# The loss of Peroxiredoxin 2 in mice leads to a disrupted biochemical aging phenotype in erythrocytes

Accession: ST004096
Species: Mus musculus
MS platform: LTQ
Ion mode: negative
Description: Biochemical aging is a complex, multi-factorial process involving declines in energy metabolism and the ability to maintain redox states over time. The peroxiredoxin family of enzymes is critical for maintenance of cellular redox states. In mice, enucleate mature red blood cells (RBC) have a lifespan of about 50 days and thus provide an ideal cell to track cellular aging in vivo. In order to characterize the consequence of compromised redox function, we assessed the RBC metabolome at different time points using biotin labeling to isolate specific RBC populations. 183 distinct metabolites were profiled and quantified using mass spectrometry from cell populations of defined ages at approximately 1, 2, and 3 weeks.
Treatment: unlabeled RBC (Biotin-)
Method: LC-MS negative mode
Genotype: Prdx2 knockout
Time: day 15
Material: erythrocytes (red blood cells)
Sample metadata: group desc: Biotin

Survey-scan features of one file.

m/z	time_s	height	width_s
384.5	296	2.2e3	7
738.3	296	1.5e3	2
662.0	296	1.4e3	3
730.2	296	1.4e3	4
323.2	297	3.5e3	3
340.6	297	3.5e3	5
156.3	297	3.3e3	10
586.7	297	2.3e3	2
547.3	297	2.0e3	3
463.6	297	1.8e3	4
518.2	297	1.8e3	3
488.3	297	1.5e3	3
358.8	297	4.2e3	1
524.5	297	3.1e3	2
606.2	297	2.3e3	4
666.2	297	2.1e3	6
492.6	297	2.0e3	2
487.9	297	1.8e3	3
733.1	297	1.7e3	3
808.2	297	1.7e3	2
486.5	297	1.7e3	2
360.1	298	7.8e3	2
358.0	298	3.3e3	3
373.9	298	3.1e3	2
500.6	298	2.6e3	6
465.1	298	2.2e3	3
483.0	298	1.9e3	3
416.2	298	1.7e3	3
577.6	298	1.7e3	2
583.9	298	1.4e3	3
544.7	298	1.4e3	2
118.2	298	5.4e3	3
443.0	298	2.6e3	6
324.6	298	2.3e3	2
414.8	298	1.9e3	11
626.4	298	1.8e3	1
619.3	298	1.7e3	3
553.5	298	1.6e3	3
440.0	298	2.7e3	3
258.8	298	1.9e3	3
388.6	298	1.9e3	3
870.1	298	1.8e3	5
589.8	298	1.7e3	3
472.4	298	1.7e3	2
467.7	298	1.6e3	2
394.1	298	1.5e3	2
696.4	298	1.4e3	2
456.3	299	3.9e3	2
286.6	299	3.7e3	6
400.1	299	3.7e3	7
290.1	299	2.1e3	3
336.2	299	1.8e3	3
603.0	299	1.4e3	2
364.4	299	4.2e3	3
526.3	299	1.9e3	3
274.1	299	1.7e3	1
204.1	299	1.7e3	4
301.1	300	6.6e3	2
806.2	300	1.7e3	5
433.3	300	1.4e3	6
653.1	300	5.6e3	3
631.1	300	2.4e3	4
424.2	300	2.1e3	4
484.9	300	1.9e3	5
779.3	300	1.4e3	4
449.2	301	5.8e3	2
389.1	301	3.7e3	3
397.2	301	2.4e3	5
368.5	301	2.1e3	5
580.1	301	1.4e3	2
266.4	301	1.0e4	2
504.2	301	9.5e3	2
276.2	301	2.0e3	4
849.4	301	1.9e3	3
265.2	302	4.5e3	4
326.4	302	3.8e3	13
248.3	302	2.8e3	6
335.3	302	2.4e3	6
371.4	302	1.9e3	5
847.5	302	1.5e3	7
574.2	302	1.4e3	3
370.5	302	3.8e3	5
274.4	302	3.0e3	3
429.4	302	1.5e3	2
469.3	302	1.4e3	5
462.2	302	1.6e3	3
387.3	303	2.5e3	6
834.0	303	2.5e3	3
417.9	303	2.2e3	3
456.7	303	2.1e3	4
700.3	303	2.0e3	2
470.1	303	1.9e3	5
391.4	303	1.8e3	3
436.8	303	1.6e3	4
287.1	303	3.7e3	5
386.0	303	2.8e3	1
684.4	303	2.3e3	4
490.6	303	2.0e3	7
489.1	303	1.6e3	3
597.1	303	1.6e3	3
425.4	303	1.3e3	4
212.2	304	7.2e3	14
296.6	304	3.8e3	3
510.1	304	3.4e3	1
378.7	304	3.1e3	4
462.7	304	3.1e3	5
367.5	304	2.9e3	3
382.3	304	2.4e3	3
394.9	304	2.0e3	3
588.3	304	1.9e3	2
517.5	304	1.9e3	2
758.5	304	1.8e3	3
420.2	304	1.7e3	6
330.4	304	1.4e4	2
463.1	304	3.1e3	3
289.1	304	2.3e3	3
510.9	304	2.2e3	4
796.3	304	1.5e3	3
739.6	304	1.4e3	6
544.1	304	1.4e3	7
635.0	304	1.4e3	3
648.1	305	4.9e3	2
380.2	305	3.4e3	3
386.9	305	3.4e3	2
439.3	305	3.1e3	7
385.5	305	2.3e3	4
428.3	305	2.3e3	4
324.2	305	2.2e3	7
492.8	305	2.0e3	4
714.2	305	2.0e3	4
846.4	305	1.9e3	3
666.3	305	1.6e3	4
586.2	305	1.4e3	3
443.0	305	1.4e3	3
384.7	305	5.0e3	3
417.1	305	3.5e3	8
819.7	305	3.3e3	6
383.1	305	2.9e3	3
432.2	305	2.8e3	4
429.0	305	2.8e3	6
455.0	305	2.4e3	4
394.2	305	2.2e3	2
423.1	305	2.0e3	3
487.5	305	1.6e3	2
885.6	305	1.5e3	3
494.8	305	1.4e3	4
716.0	305	1.3e3	5
400.3	305	4.2e3	3
793.7	305	3.5e3	3
431.1	305	2.6e3	4
459.6	305	2.4e3	2
501.2	305	2.2e3	8
478.1	305	2.0e3	12
523.6	305	1.8e3	3
859.2	305	1.7e3	3
461.3	305	1.5e3	2
397.8	305	1.4e3	6
266.4	306	1.4e4	2
273.9	306	1.2e4	2
377.1	306	1.1e4	3
437.2	306	2.6e3	3
925.7	306	1.7e3	3
542.4	306	1.7e3	3
761.8	306	1.7e3	3
752.4	306	1.4e3	3
344.2	306	8.4e3	2
343.2	306	7.8e3	2
424.9	306	2.7e3	6
619.4	306	1.5e3	4
337.4	307	1.6e4	3
372.6	307	7.1e3	3
728.2	307	4.9e3	5
375.1	307	4.7e3	6
808.0	307	3.5e3	5
508.5	307	2.6e3	3
833.4	307	2.1e3	3
835.3	307	2.0e3	4
302.5	307	2.0e3	2
444.1	307	1.7e3	3
572.8	307	1.5e3	3
336.3	307	1.0e4	1
554.5	307	7.5e3	2
206.3	307	7.3e3	5
820.1	307	5.1e3	5
274.4	307	4.3e3	4
100.2	307	3.8e3	21
309.3	307	3.6e3	8
348.7	307	3.4e3	5
524.8	307	2.7e3	5
887.2	307	2.3e3	2
581.9	307	1.8e3	6
468.9	307	1.4e3	3
818.3	307	1.3e3	6
374.4	308	3.3e3	7
608.4	308	3.1e3	2
416.5	308	3.1e3	5
847.8	308	2.6e3	5
461.9	308	2.2e3	3
765.7	308	2.2e3	3
569.9	308	1.8e3	2
495.3	308	1.7e3	3
460.7	308	1.5e3	2
358.2	308	5.5e3	3
457.3	308	3.1e3	3
395.5	308	2.3e3	7
439.1	308	1.8e3	3
690.5	308	1.7e3	7
858.8	308	1.7e3	3
384.2	308	1.7e3	4
362.1	308	6.1e3	3
712.2	308	4.5e3	3
546.4	308	4.1e3	3
252.2	308	4.0e3	5
444.8	308	3.0e3	6
686.2	308	2.0e3	4
810.5	308	1.8e3	3
530.3	308	1.5e3	3
662.3	308	1.5e3	5
724.1	308	1.4e3	3
443.5	308	1.4e3	3
540.3	308	1.3e3	8
370.8	309	1.4e4	2
389.3	309	9.6e3	2
764.5	309	4.6e3	6
501.2	309	4.0e3	2
848.3	309	3.1e3	3
451.2	309	2.8e3	5
458.4	309	2.1e3	8
390.0	309	1.4e4	2
292.2	309	9.0e3	4
362.4	309	8.0e3	5
440.4	309	4.3e3	2
860.3	309	2.4e3	5
714.4	309	2.3e3	5
883.9	309	1.9e3	3
646.7	309	1.6e3	2
766.6	309	1.3e3	4
285.3	310	9.4e3	9
432.2	310	6.8e3	2
248.3	310	4.5e3	3
450.8	310	2.3e3	3
496.2	310	1.9e3	4
536.4	310	1.9e3	5
424.3	310	5.6e3	3
426.2	310	4.3e3	3
234.2	310	3.6e3	12
246.1	310	3.5e3	3
463.2	310	3.2e3	3
452.4	310	3.1e3	3
954.3	310	2.1e3	3
580.2	310	1.7e3	7
650.5	310	1.6e3	2
613.3	310	1.5e3	6
789.7	310	1.4e3	3
291.2	310	1.1e4	4
726.2	310	1.1e4	2
304.3	310	4.0e3	2
436.5	310	3.0e3	3
700.4	310	3.0e3	3
625.9	310	2.3e3	1
765.2	310	2.1e3	3
756.2	311	9.3e3	2
360.0	311	7.0e3	3
656.3	311	6.7e3	2
478.3	311	2.2e3	2
579.2	311	1.3e3	7
430.2	311	8.1e3	3
147.1	311	7.9e3	14
373.5	311	5.3e3	4
429.3	311	5.3e3	4
471.1	311	3.7e3	2
857.6	311	3.5e3	3
433.2	311	3.4e3	5
758.3	311	3.2e3	3
529.2	311	1.7e3	8
647.7	311	1.7e3	3
503.4	311	1.7e3	4
428.3	312	5.2e3	5
513.2	312	4.6e3	1
483.2	312	4.2e3	3
477.6	312	3.7e3	4
871.3	312	3.1e3	2
683.4	312	2.4e3	5
682.4	312	1.9e3	3
466.7	312	1.9e3	2
221.3	312	9.0e3	2
392.4	312	7.0e3	7
581.3	312	1.6e3	6
921.4	312	1.5e3	3
902.1	312	1.4e3	5
770.2	313	1.1e4	2
384.4	313	6.4e3	4
431.1	313	5.9e3	7
230.1	313	5.0e3	5
506.2	313	3.0e3	3
848.3	313	2.7e3	2
777.3	313	2.7e3	4
844.1	313	2.4e3	3
598.5	313	2.0e3	3
314.4	313	8.8e3	4
111.2	313	5.2e3	4
246.3	313	4.5e3	5
274.2	313	3.9e3	3
877.8	313	2.4e3	6
526.1	313	2.0e3	4
393.3	313	9.2e3	3
414.5	313	5.6e3	3
276.2	313	3.4e3	7
834.8	313	2.4e3	7
869.6	313	1.4e3	4
235.2	314	1.6e4	2
322.4	314	1.1e4	2
360.3	314	9.4e3	3
144.2	314	8.8e3	18
644.1	314	8.2e3	2
509.2	314	5.3e3	5
407.2	314	5.0e3	3
654.3	314	4.7e3	3
717.9	314	3.8e3	3
716.2	314	3.5e3	5
570.4	314	3.4e3	6
652.4	314	2.1e3	2
545.3	314	2.1e3	3
415.2	314	9.0e3	5
406.3	314	8.0e3	5
370.6	314	7.4e3	5
511.4	314	5.9e3	2
342.4	314	5.7e3	3
460.7	314	5.7e3	2
858.1	314	5.5e3	3
390.2	314	4.6e3	4
508.2	314	4.1e3	2
126.1	314	3.7e3	3
655.2	314	3.6e3	2
696.2	314	2.8e3	3
738.3	314	2.7e3	4
697.4	314	2.6e3	2
488.5	315	1.5e4	4
760.4	315	1.3e4	2
289.2	315	1.1e4	3
794.2	315	8.4e3	5
268.4	315	8.1e3	4
530.4	315	6.9e3	2
820.1	315	5.2e3	5
423.4	315	4.3e3	3
782.2	315	4.1e3	2
529.4	315	3.6e3	3
717.4	315	3.4e3	3
790.6	315	3.2e3	5
202.2	315	3.2e3	9
450.2	315	3.0e3	8
656.6	315	2.5e3	3
501.5	315	2.4e3	6
537.4	315	2.3e3	3
596.4	315	2.1e3	9
329.4	315	1.5e4	3
480.1	315	1.4e4	3
262.2	315	1.1e4	2
828.1	315	1.1e4	3
459.5	315	9.9e3	2
442.4	315	8.3e3	6
472.4	315	7.9e3	3
416.4	315	7.6e3	3
491.3	315	5.3e3	3
356.3	315	5.3e3	9
482.4	315	4.4e3	2
380.5	315	4.1e3	2
504.2	315	3.9e3	3
160.2	315	3.4e3	6
774.2	315	3.3e3	3
540.9	315	2.1e3	3
684.3	315	1.8e3	2
464.5	316	1.6e4	3
432.6	316	1.3e4	4
371.3	316	1.1e4	5
477.3	316	9.2e3	4
406.8	316	8.0e3	3
451.4	316	6.5e3	2
335.5	316	6.1e3	3
349.3	316	5.3e3	3
448.2	316	5.2e3	4
302.2	316	5.2e3	3
350.3	316	4.3e3	5
582.3	316	4.1e3	4
515.5	316	3.9e3	4
408.2	316	3.7e3	7
490.3	316	3.3e3	5
592.5	316	3.2e3	4
595.6	316	2.8e3	3
590.7	316	2.6e3	3
686.3	316	1.7e3	3
371.1	316	1.6e4	3
533.3	316	1.3e4	4
197.2	316	1.0e4	6
793.0	316	9.3e3	2
560.4	316	4.7e3	6
449.1	316	4.1e3	6
570.9	316	3.4e3	4
307.2	316	1.5e4	2
442.8	316	1.1e4	4
